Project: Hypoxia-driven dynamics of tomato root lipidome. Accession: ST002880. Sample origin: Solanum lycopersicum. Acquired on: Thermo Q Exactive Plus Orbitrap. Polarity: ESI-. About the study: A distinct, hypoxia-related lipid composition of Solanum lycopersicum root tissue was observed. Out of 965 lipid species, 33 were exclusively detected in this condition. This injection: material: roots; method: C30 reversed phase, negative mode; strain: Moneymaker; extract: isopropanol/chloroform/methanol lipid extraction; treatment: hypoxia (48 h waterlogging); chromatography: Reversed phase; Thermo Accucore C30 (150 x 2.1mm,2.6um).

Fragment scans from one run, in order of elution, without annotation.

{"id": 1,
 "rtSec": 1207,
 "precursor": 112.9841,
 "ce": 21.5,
 "msms": [[68.994, 100], [112.984, 10]]}

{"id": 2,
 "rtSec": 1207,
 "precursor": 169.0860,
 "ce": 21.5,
 "msms": [[62.771, 7], [97.106, 7], [97.264, 12], [115.780, 6], [125.096, 100], [169.085, 35]]}

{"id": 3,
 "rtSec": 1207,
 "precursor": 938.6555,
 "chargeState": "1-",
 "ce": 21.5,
 "msms": [[68.994, 12], [112.984, 100]]}

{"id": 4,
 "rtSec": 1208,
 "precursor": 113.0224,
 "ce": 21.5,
 "msms": [[68.994, 100]]}

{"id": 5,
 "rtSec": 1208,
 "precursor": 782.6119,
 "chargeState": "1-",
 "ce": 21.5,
 "msms": [[60.066, 3], [68.994, 12], [112.984, 100]]}

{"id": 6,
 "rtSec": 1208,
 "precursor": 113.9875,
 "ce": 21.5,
 "msms": [[59.049, 6], [68.994, 100], [69.998, 82], [97.930, 11], [113.988, 18]]}

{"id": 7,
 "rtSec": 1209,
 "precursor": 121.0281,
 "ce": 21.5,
 "msms": [[78.589, 3], [84.348, 3], [97.263, 6], [97.268, 11], [121.028, 100]]}

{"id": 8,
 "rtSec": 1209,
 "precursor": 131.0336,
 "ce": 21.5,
 "msms": [[85.064, 15], [87.044, 31], [99.925, 43], [102.983, 8], [113.925, 100], [131.034, 18]]}

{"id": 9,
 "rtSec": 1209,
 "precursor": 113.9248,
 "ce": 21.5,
 "msms": [[68.994, 100], [69.998, 94], [97.930, 8], [113.925, 86]]}

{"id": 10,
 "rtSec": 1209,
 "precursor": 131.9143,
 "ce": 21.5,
 "msms": [[99.924, 11], [100.932, 6], [115.919, 100]]}

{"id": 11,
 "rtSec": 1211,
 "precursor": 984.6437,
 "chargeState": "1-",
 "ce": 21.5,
 "msms": [[100.932, 17], [115.919, 45], [158.974, 100]]}

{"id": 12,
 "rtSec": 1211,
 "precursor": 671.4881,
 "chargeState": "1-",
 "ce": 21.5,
 "msms": [[68.994, 8], [112.984, 100], [152.994, 4], [255.235, 5], [391.227, 9], [394.005, 4], [409.236, 5], [501.957, 4], [557.493, 8]]}
